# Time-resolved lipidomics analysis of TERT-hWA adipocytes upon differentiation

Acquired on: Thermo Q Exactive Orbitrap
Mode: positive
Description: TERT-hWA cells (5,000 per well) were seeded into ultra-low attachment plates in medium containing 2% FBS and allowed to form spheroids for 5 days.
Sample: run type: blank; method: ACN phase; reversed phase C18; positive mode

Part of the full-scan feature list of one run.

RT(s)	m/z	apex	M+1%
1056	672.526	4.1e4	-
1056	563.371	3.9e4	-
1059	310.201	4.2e4	-
1062	421.889	4.8e4	-
1062	381.341	4.4e4	-
1064	431.238	4.8e4	-
1064	344.035	4.1e4	-
1064	253.105	4.1e4	-
1064	289.178	3.8e4	-
1064	295.190	3.4e4	-
1067	338.232	3.9e4	-
1070	625.850	4.2e4	-
1070	368.292	4.1e4	-
1072	252.051	4.4e4	-
1072	544.892	3.4e4	-
1075	305.252	5.4e4	-
1075	845.800	4.1e4	-
1075	330.264	3.8e4	-
1075	344.207	3.4e4	-
1080	258.170	5.6e4	-
1083	264.929	8.0e4	-
1083	470.247	4.7e4	-
1083	536.879	4.4e4	-
1083	274.189	4.3e4	-
1083	392.229	3.9e4	-
1086	855.829	3.6e4	-
1088	284.186	3.5e4	-
1091	279.180	4.5e4	-
1091	731.844	4.4e4	-
1091	341.195	4.2e4	-
1091	439.873	4.2e4	-
1091	326.255	3.7e4	-
1094	272.259	5.8e4	-
1094	368.426	4.9e4	-
1094	448.351	4.9e4	-
1094	318.228	4.2e4	-
1094	325.271	3.8e4	-
1096	309.284	4.7e4	-
1096	328.249	4.3e4	-
1096	288.226	4.2e4	-
1096	357.204	4.2e4	-
1099	300.181	5.3e4	-
1099	319.285	4.3e4	-
1099	311.220	4.1e4	-
1099	457.351	3.9e4	-
1099	304.213	3.9e4	-
1102	286.274	4.2e4	-
1102	555.178	4.2e4	-
1104	538.164	4.8e4	-
1104	353.194	4.1e4	-
1107	562.521	4.6e4	-
1109	974.815	6.5e4	-
1109	276.217	5.1e4	-
1115	273.139	4.7e4	-
1115	672.527	4.1e4	-
1115	368.292	4.0e4	-
1115	913.788	3.9e4	-
1117	315.150	4.6e4	-
1117	536.879	4.1e4	-
1117	665.462	4.0e4	-
1117	322.296	3.6e4	-
1120	762.821	7.1e4	-
1120	316.212	5.2e4	-
1120	351.178	4.6e4	-
1120	327.382	4.6e4	-
1120	544.893	4.5e4	-
1123	295.190	3.9e4	-
1125	271.227	4.5e4	-
1125	672.778	4.3e4	-
1128	495.835	5.1e4	-
1128	556.944	4.7e4	-
1128	582.863	4.2e4	-
1128	385.293	4.2e4	-
1131	964.786	7.9e4	-
1131	285.965	3.6e4	-
1133	954.757	4.8e4	-
1133	441.211	4.7e4	-
1133	267.232	4.5e4	-
1136	432.919	4.7e4	-
1136	279.180	4.7e4	-
1136	341.267	3.9e4	-
1139	330.264	4.3e4	-
1139	638.657	3.9e4	-
1139	740.766	3.8e4	-
1139	339.178	3.6e4	-
1141	454.293	1.0e5	-
1141	304.212	4.4e4	-
1141	585.478	4.0e4	-
1144	338.232	4.4e4	-
1144	298.246	4.3e4	-
1144	369.298	4.3e4	-
1147	352.234	4.5e4	-
1150	319.285	4.4e4	-
1150	336.239	4.3e4	-
1150	392.229	4.1e4	-
1150	364.931	3.8e4	-
1152	352.103	6.6e4	-
1152	332.916	5.9e4	-
1152	318.119	5.4e4	-
1152	353.194	4.0e4	-
